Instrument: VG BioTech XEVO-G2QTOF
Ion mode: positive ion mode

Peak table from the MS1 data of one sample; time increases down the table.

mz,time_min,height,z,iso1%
295.225,6.51,3.3e2,-,-
267.175,6.51,5.1e2,-,-
293.189,6.52,5.3e2,-,-
471.273,6.52,7.3e2,-,-
417.243,6.52,3.2e2,-,-
455.280,6.52,3.3e2,-,-
139.987,6.52,3.6e2,-,-
437.268,6.52,3.0e2,-,-
535.231,6.53,3.5e2,-,-
111.522,6.53,3.0e2,-,-
453.262,6.53,5.4e2,-,-
283.167,6.53,3.1e2,-,-
153.127,6.54,3.0e2,-,-
139.988,6.55,3.0e2,-,-
453.265,6.55,5.1e2,1,45
184.983,6.55,3.2e2,-,-
283.168,6.55,3.6e2,-,-
471.262,6.55,2.9e2,-,-
184.986,6.56,3.7e2,-,-
110.022,6.56,3.6e2,-,-
186.957,6.56,3.0e2,-,-
453.258,6.57,3.4e2,-,-
153.126,6.60,3.0e2,-,-
184.986,6.61,3.6e2,-,-
171.145,6.61,3.3e2,-,-
130.966,6.61,3.0e2,-,-
110.019,6.62,3.7e2,-,-
128.950,6.62,3.1e2,-,-
186.956,6.62,4.2e2,-,-
169.088,6.63,3.3e2,-,-
139.986,6.63,3.4e2,-,-
169.086,6.64,3.5e2,-,-
184.984,6.64,3.6e2,-,-
169.977,6.64,3.6e2,-,-
533.210,6.66,4.9e2,-,-
533.219,6.67,6.5e2,-,-
190.956,6.67,3.4e2,-,-
186.955,6.67,3.4e2,-,-
551.222,6.68,4.9e2,-,-
90.505,6.68,3.3e2,-,-
139.987,6.69,3.2e2,-,-
766.412,6.70,5.9e2,1,27
787.325,6.70,5.4e2,-,-
405.277,6.70,3.0e2,-,-
184.987,6.70,2.9e2,-,-
169.085,6.70,5.4e2,-,-
255.213,6.71,3.0e2,-,-
690.357,6.71,6.4e2,-,-
767.402,6.71,2.9e2,1,49
424.293,6.72,7.6e2,-,-
184.982,6.72,3.1e2,-,-
405.272,6.72,4.8e2,1,25
405.280,6.73,4.5e2,-,-
766.415,6.73,3.4e2,-,-
169.089,6.73,4.9e2,-,-
184.986,6.73,3.7e2,-,-
689.366,6.74,5.7e2,-,-
424.298,6.74,3.8e2,-,-
139.989,6.74,3.1e2,-,-
111.522,6.75,3.1e2,-,-
517.221,6.75,3.0e2,-,-
158.964,6.76,5.7e2,-,-
110.020,6.80,4.2e2,-,-
184.983,6.81,4.1e2,-,-
130.965,6.81,3.9e2,-,-
269.190,6.81,3.3e2,-,-
224.167,6.82,2.9e2,-,-
169.083,6.82,3.7e2,-,-
453.260,6.82,2.9e2,-,-
283.169,6.82,3.0e2,-,-
437.268,6.82,4.8e2,-,-
169.090,6.82,3.4e2,-,-
532.335,6.83,3.3e2,-,-
90.506,6.84,4.1e2,-,-
301.185,6.84,3.1e2,-,-
169.977,6.85,3.6e2,-,-
139.989,6.85,3.1e2,-,-
530.317,6.86,4.9e2,-,-
437.263,6.86,2.9e2,-,-
267.172,6.86,3.6e2,-,-
184.983,6.86,3.6e2,-,-
130.967,6.86,3.2e2,-,-
305.120,6.87,4.0e2,-,-
283.631,6.87,3.1e2,-,-
425.310,6.87,6.2e2,-,-
434.235,6.87,5.6e2,-,-
506.734,6.87,4.1e2,-,-
506.246,6.87,5.0e2,-,-
281.158,6.87,3.1e2,-,-
266.631,6.88,6.7e2,2,24
274.620,6.88,5.2e2,-,-
516.729,6.88,4.0e2,-,-
1003.489,6.88,3.1e2,1,19
305.117,6.88,6.0e2,-,-
171.083,6.88,5.2e2,-,-
247.150,6.88,4.7e2,-,-
126.099,6.88,3.8e2,-,-
1019.561,6.88,3.1e2,-,-
751.387,6.88,3.0e2,-,-
515.727,6.88,6.7e2,-,-
304.622,6.88,5.5e2,-,-
283.628,6.88,4.7e2,-,-
749.873,6.88,4.4e2,-,-
977.538,6.88,3.6e2,-,-
757.856,6.88,5.2e2,-,-
397.210,6.88,3.4e2,-,-
303.184,6.88,3.0e2,-,-
957.535,6.88,2.9e2,-,-
759.869,6.89,4.9e2,2,66
498.213,6.89,3.3e2,-,-
996.538,6.89,5.0e2,-,-
285.106,6.89,4.0e2,-,-
990.564,6.89,5.1e2,-,-
938.494,6.89,3.9e2,1,45
266.159,6.89,7.3e2,-,-
759.855,6.89,6.6e2,2,53
757.364,6.89,6.3e2,-,-
956.510,6.89,5.7e2,-,-
173.096,6.89,6.8e2,-,-
509.254,6.89,4.3e2,-,-
158.963,6.89,4.3e2,-,-
173.094,6.90,7.3e2,-,-
749.374,6.90,4.9e2,-,-
938.530,6.90,4.4e2,-,-
303.115,6.90,3.7e2,-,-
530.310,6.90,6.7e2,-,-
957.522,6.90,3.1e2,-,-
274.617,6.90,6.7e2,-,-
1019.604,6.90,4.2e2,-,-
757.869,6.90,4.1e2,-,-
992.498,6.90,3.7e2,1,77
1000.495,6.90,3.2e2,2,62
1003.001,6.90,5.9e2,-,-
937.492,6.90,5.8e2,1,86
247.146,6.90,5.1e2,-,-
760.351,6.90,4.0e2,-,-
416.234,6.90,3.6e2,-,-
937.530,6.90,7.5e2,-,-
415.234,6.90,5.3e2,-,-
124.086,6.90,3.7e2,-,-
956.527,6.91,6.9e2,1,47
514.236,6.91,4.3e2,2,59
171.141,6.91,3.0e2,-,-
285.168,6.91,3.0e2,-,-
497.220,6.91,5.2e2,2,64
506.744,6.91,5.2e2,-,-
757.356,6.91,4.7e2,-,-
281.152,6.91,4.6e2,-,-
1014.480,6.91,3.8e2,-,-
938.529,6.91,4.0e2,-,-
285.106,6.91,3.5e2,-,-
498.219,6.91,3.3e2,-,-
397.216,6.91,3.2e2,-,-
109.065,6.91,3.0e2,-,-
992.995,6.91,3.0e2,1,37
1018.592,6.91,6.2e2,-,-
498.254,6.91,3.1e2,-,-
997.520,6.92,3.4e2,-,-
305.119,6.92,5.3e2,-,-
530.310,6.92,5.2e2,1,36
283.630,6.92,3.6e2,-,-
1013.527,6.92,3.1e2,-,-
228.196,6.92,7.5e2,-,-
956.511,6.92,3.0e2,-,-
181.124,6.92,3.0e2,-,-
471.271,6.93,6.7e2,-,-
995.534,6.93,6.1e2,-,-
274.623,6.93,5.6e2,-,-
247.150,6.93,3.8e2,-,-
169.977,6.93,3.3e2,-,-
452.245,6.93,7.0e2,-,-
995.498,6.93,3.6e2,-,-
284.108,6.93,6.3e2,-,-
526.226,6.94,3.9e2,-,-
509.254,6.94,3.6e2,-,-
452.252,6.94,4.8e2,-,-
139.988,6.94,3.3e2,-,-
282.601,6.94,3.1e2,-,-
186.956,6.95,2.9e2,-,-
184.986,6.95,5.1e2,-,-
90.505,6.95,3.4e2,-,-
533.342,6.95,3.0e2,-,-
130.966,6.96,3.5e2,-,-
283.607,6.96,4.4e2,-,-
505.305,6.97,3.3e2,-,-
533.332,6.97,2.9e2,-,-
525.218,6.97,4.5e2,-,-
110.020,6.98,4.0e2,-,-
169.979,6.98,4.0e2,-,-
301.185,6.99,3.0e2,-,-
469.268,7.01,3.3e2,-,-
488.297,7.02,3.4e2,-,-
435.253,7.02,4.6e2,-,-
139.987,7.02,4.0e2,-,-
267.175,7.02,5.1e2,-,-
516.328,7.02,4.1e2,1,40
184.983,7.03,4.0e2,-,-
169.084,7.03,3.3e2,-,-
111.518,7.03,3.8e2,-,-
184.986,7.05,5.3e2,-,-
